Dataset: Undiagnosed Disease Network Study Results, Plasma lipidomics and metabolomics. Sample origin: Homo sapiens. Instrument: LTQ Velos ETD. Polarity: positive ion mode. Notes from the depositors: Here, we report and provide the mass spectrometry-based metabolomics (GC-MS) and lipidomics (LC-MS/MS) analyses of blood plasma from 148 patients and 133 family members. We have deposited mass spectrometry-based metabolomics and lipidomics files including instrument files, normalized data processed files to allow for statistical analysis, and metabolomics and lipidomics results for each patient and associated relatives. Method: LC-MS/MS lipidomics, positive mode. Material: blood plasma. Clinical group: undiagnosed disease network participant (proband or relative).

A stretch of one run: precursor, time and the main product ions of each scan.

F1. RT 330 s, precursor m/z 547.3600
530.326 (100)
529.388 (90)
528.556 (33)
487.168 (11)
538.601 (8)
371.281 (7)
502.879 (5)
403.285 (5)
488.263 (4)
537.546 (3)
489.189 (3)
464.912 (3)

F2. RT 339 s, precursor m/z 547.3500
529.413 (100)
530.334 (97)
538.226 (20)
528.674 (20)
487.193 (11)
371.257 (6)
488.529 (6)
292.329 (4)
503.000 (3)
335.178 (3)
475.050 (3)

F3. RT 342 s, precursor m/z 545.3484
527.345 (100)
482.588 (38)
510.003 (34)
487.416 (31)
184.094 (30)
528.127 (29)
507.254 (19)
485.462 (15)
446.367 (15)
425.234 (12)
413.260 (10)
475.974 (10)
219.073 (10)
484.777 (7)
500.726 (5)
461.053 (5)

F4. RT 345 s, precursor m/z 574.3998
556.503 (100)
555.573 (35)
557.513 (34)
487.353 (23)
488.321 (22)
493.078 (13)
529.297 (11)
514.200 (10)
539.544 (9)
542.719 (8)
455.243 (7)
485.234 (7)
516.247 (7)
318.307 (7)
432.363 (7)
514.950 (7)
530.335 (6)
448.064 (6)
422.769 (6)
546.059 (6)
537.459 (5)
505.470 (5)
519.569 (5)
366.779 (5)
371.236 (5)
373.371 (5)
512.333 (5)
566.373 (4)

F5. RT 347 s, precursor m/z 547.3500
538.133 (100)
529.423 (83)
530.352 (70)
528.638 (26)
538.897 (25)
475.045 (17)
487.190 (9)
371.230 (7)
511.442 (6)
475.890 (6)
280.131 (6)
536.850 (5)
489.384 (4)
488.668 (4)
464.946 (3)

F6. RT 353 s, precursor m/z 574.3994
556.471 (100)
488.331 (92)
555.429 (56)
557.364 (43)
487.274 (27)
455.197 (20)
291.019 (19)
530.519 (18)
537.395 (15)
538.944 (12)
385.257 (12)
419.097 (11)
565.933 (11)
377.268 (11)
515.183 (10)
447.435 (10)
492.201 (9)
485.267 (9)
375.190 (8)
475.267 (8)
529.437 (8)
337.282 (7)
283.279 (6)
312.246 (6)
307.245 (6)
399.371 (6)
367.235 (5)
309.326 (5)

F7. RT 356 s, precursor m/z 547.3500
530.334 (100)
529.378 (75)
528.630 (17)
538.115 (16)
487.320 (8)
371.347 (6)
538.971 (5)
280.252 (4)
488.313 (4)
511.550 (3)

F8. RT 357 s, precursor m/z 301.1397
301.144 (100)
231.150 (24)
283.175 (9)
255.299 (8)
187.160 (7)
240.057 (6)
241.050 (6)
245.015 (6)
189.222 (5)
211.168 (4)
266.967 (3)
201.061 (3)
278.014 (2)
97.047 (2)
282.180 (2)
171.196 (2)
200.255 (2)
185.122 (1)
265.153 (1)
271.303 (1)
95.113 (1)
105.954 (1)
253.123 (1)
181.192 (1)
155.177 (1)
232.042 (1)
266.112 (1)
273.318 (1)

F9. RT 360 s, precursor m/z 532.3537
487.221 (100)
431.194 (24)
515.342 (9)
487.861 (3)

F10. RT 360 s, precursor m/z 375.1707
319.109 (100)
375.172 (64)
263.046 (52)
320.113 (6)

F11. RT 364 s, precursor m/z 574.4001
488.383 (100)
556.532 (24)
565.385 (23)
555.539 (18)
481.337 (12)
519.537 (12)
487.322 (10)
455.319 (10)
512.354 (10)
387.352 (9)
537.462 (9)
224.261 (8)
473.364 (7)
432.019 (6)
539.296 (6)
493.355 (6)
360.323 (5)
361.348 (5)
531.176 (4)
554.231 (4)
292.176 (4)
317.198 (4)
520.408 (4)
480.172 (4)
465.518 (4)
401.377 (3)
482.050 (3)
484.851 (3)

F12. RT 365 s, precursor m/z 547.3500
529.423 (100)
530.407 (75)
487.348 (36)
528.773 (12)
503.387 (10)
538.315 (9)
488.375 (7)
491.257 (6)
501.352 (5)
274.118 (5)
404.113 (4)
295.272 (4)
426.427 (4)
262.192 (4)
455.366 (4)
371.180 (3)
279.209 (3)
353.211 (3)

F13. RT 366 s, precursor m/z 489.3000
377.177 (100)
376.174 (66)
433.240 (19)
321.115 (12)
320.112 (12)
375.173 (9)
432.237 (5)

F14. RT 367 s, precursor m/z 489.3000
433.214 (100)
432.292 (36)
377.140 (12)
376.153 (8)

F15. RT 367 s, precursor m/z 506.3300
433.240 (100)
377.177 (75)
489.302 (59)
376.175 (43)
432.237 (30)
184.073 (16)
104.107 (10)
375.171 (6)
375.156 (6)
506.324 (4)
488.484 (4)
321.113 (3)
447.183 (3)
236.213 (3)

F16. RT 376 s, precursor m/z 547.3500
530.368 (100)
529.577 (49)
528.737 (20)
371.218 (6)
487.361 (6)
538.670 (5)
488.920 (5)
511.363 (4)
404.394 (3)

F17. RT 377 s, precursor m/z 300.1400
241.270 (100)
283.218 (52)
282.165 (39)
240.001 (26)
244.169 (23)
258.311 (22)
218.908 (21)
281.173 (16)
264.186 (11)
270.715 (11)
195.096 (10)
216.243 (9)
268.272 (8)
175.168 (7)
226.208 (6)
164.093 (6)
244.999 (6)
283.923 (5)

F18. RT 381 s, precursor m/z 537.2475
519.525 (100)
479.112 (72)
520.202 (59)
528.118 (57)
518.413 (33)
503.945 (31)
528.823 (20)
282.018 (18)
477.213 (17)
437.091 (14)
501.550 (13)
281.038 (12)
466.166 (10)
385.196 (7)
479.718 (7)
361.326 (6)
313.240 (5)
343.397 (5)
351.275 (5)
239.184 (5)
476.312 (5)
377.196 (5)
505.142 (4)
405.326 (4)
459.378 (4)
493.118 (4)
365.238 (4)
357.378 (4)

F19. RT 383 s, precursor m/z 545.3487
184.037 (100)
527.295 (69)
526.282 (64)
185.030 (13)

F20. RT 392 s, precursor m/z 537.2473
479.222 (100)
519.473 (32)
528.378 (29)
520.212 (22)
504.151 (8)
518.478 (6)
477.236 (4)
501.511 (4)
183.989 (4)

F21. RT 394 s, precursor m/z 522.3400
184.073 (100)
185.076 (38)
186.077 (28)
458.406 (23)
457.402 (19)
468.389 (14)
486.402 (13)
485.398 (9)
467.389 (9)
504.410 (7)
111.044 (7)
503.407 (6)
104.106 (5)
95.085 (4)
504.339 (4)
503.501 (4)
101.059 (3)

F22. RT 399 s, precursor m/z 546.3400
184.073 (100)
104.107 (40)
185.077 (31)
186.077 (14)
546.345 (10)
105.110 (10)
527.332 (7)
528.335 (6)

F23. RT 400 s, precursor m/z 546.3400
527.351 (100)
528.303 (27)
184.060 (23)
185.057 (6)

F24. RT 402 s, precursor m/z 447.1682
391.128 (100)
335.071 (38)
259.018 (35)
392.106 (34)
279.101 (25)
223.034 (24)
336.139 (17)
215.155 (11)
280.115 (8)
177.041 (8)
159.044 (6)
241.030 (5)
216.140 (5)
429.344 (4)
272.225 (4)
260.099 (3)
271.209 (3)
147.103 (3)
224.109 (3)

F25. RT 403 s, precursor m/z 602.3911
544.344 (100)
585.448 (37)
543.169 (17)
542.294 (9)
584.522 (9)
593.824 (4)

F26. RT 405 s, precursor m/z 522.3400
503.294 (100)
504.246 (25)
184.067 (24)
185.053 (7)

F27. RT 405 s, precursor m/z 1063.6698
184.073 (100)
104.107 (59)
520.340 (38)
544.339 (37)
545.342 (11)
521.342 (10)
502.329 (8)
526.329 (8)
484.252 (6)
185.077 (4)
483.248 (4)
485.254 (4)
258.110 (3)
105.110 (3)

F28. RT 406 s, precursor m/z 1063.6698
544.324 (100)
520.326 (80)
647.427 (27)
623.429 (26)
543.413 (17)
502.350 (13)
526.331 (13)
542.419 (12)
534.360 (6)
558.352 (6)

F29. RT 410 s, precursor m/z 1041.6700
184.073 (100)
104.107 (61)
521.342 (54)
520.340 (34)
522.345 (34)
185.077 (19)
503.332 (11)
105.110 (10)
502.329 (7)
504.334 (7)
186.077 (5)

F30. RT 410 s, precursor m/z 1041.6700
521.335 (100)
520.353 (75)
522.313 (54)
624.456 (35)
625.439 (24)
623.469 (18)
503.346 (13)
502.353 (12)
504.338 (8)
535.365 (6)
534.355 (5)
536.365 (4)

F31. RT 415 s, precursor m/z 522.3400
504.334 (100)
503.353 (58)
184.065 (29)
185.053 (11)
186.026 (5)
502.318 (3)

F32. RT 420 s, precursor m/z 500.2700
457.231 (100)
439.221 (14)
337.273 (4)

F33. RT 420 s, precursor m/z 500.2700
439.182 (100)
457.200 (93)
482.221 (20)
439.811 (4)

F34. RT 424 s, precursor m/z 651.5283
219.174 (100)
595.257 (38)
163.111 (20)
539.195 (9)
377.091 (3)

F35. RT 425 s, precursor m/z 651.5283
595.262 (100)
219.152 (36)
633.429 (8)
634.468 (3)
203.194 (3)

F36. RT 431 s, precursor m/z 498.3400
184.073 (100)
185.076 (39)
186.077 (28)
104.107 (5)
480.334 (3)

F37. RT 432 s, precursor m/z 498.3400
184.043 (100)
479.387 (93)
480.366 (80)
185.059 (39)
186.071 (17)
478.424 (4)

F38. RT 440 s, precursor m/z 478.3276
419.221 (100)
460.294 (50)
459.374 (19)
337.255 (16)
441.358 (9)
420.220 (7)
442.344 (5)
461.336 (4)

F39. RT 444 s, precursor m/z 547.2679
184.073 (100)
104.107 (44)
185.077 (12)
528.344 (7)
529.347 (6)
105.110 (6)
146.981 (4)

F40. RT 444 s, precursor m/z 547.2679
528.339 (100)
529.346 (80)
184.061 (34)
487.287 (14)
530.437 (12)
486.283 (5)
488.206 (4)

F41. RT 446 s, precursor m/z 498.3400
184.073 (100)
104.107 (42)
185.076 (34)
186.077 (17)
498.344 (16)
105.110 (12)
480.334 (6)
479.331 (6)

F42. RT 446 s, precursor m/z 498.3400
479.335 (100)
184.121 (26)
480.203 (19)
185.068 (8)
104.137 (6)

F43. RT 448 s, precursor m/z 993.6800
497.343 (100)
496.401 (75)
498.284 (59)
600.432 (38)
601.415 (28)
599.440 (20)
479.322 (16)
478.294 (12)
480.321 (9)
511.334 (7)
510.338 (5)
512.344 (5)

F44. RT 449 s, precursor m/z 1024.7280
184.073 (100)
496.339 (30)
104.107 (16)
529.398 (8)
478.329 (5)

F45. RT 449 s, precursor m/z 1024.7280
529.368 (100)
496.338 (94)
632.537 (39)
478.339 (16)
511.417 (11)
679.479 (8)
510.365 (8)
543.394 (6)

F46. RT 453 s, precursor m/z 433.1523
377.088 (100)
335.208 (79)
279.107 (27)
321.066 (23)
215.145 (10)
271.214 (10)
244.999 (8)
223.072 (6)

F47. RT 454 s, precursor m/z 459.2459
459.241 (100)
313.259 (25)
146.926 (23)
415.305 (12)
441.421 (5)
335.344 (5)
442.398 (3)
403.275 (2)
314.215 (2)
177.115 (1)
423.496 (1)

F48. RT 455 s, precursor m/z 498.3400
184.073 (100)
104.107 (40)
185.076 (38)
186.077 (24)
498.344 (14)
105.110 (14)
480.334 (7)

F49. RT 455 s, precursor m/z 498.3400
479.340 (100)
480.336 (62)
184.051 (31)
185.042 (11)
104.065 (8)
186.088 (4)
105.091 (4)

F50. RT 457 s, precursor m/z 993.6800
184.073 (100)
497.342 (69)
104.107 (69)
498.344 (50)
496.339 (47)
185.077 (18)
105.110 (12)
479.331 (10)
480.335 (9)
478.328 (8)
186.077 (6)

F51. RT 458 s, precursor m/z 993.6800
497.300 (100)
496.347 (79)
498.306 (70)
600.439 (40)
601.393 (33)
479.313 (19)
599.402 (16)
478.320 (14)
480.363 (11)
511.333 (8)
510.346 (7)
512.408 (5)
975.659 (4)
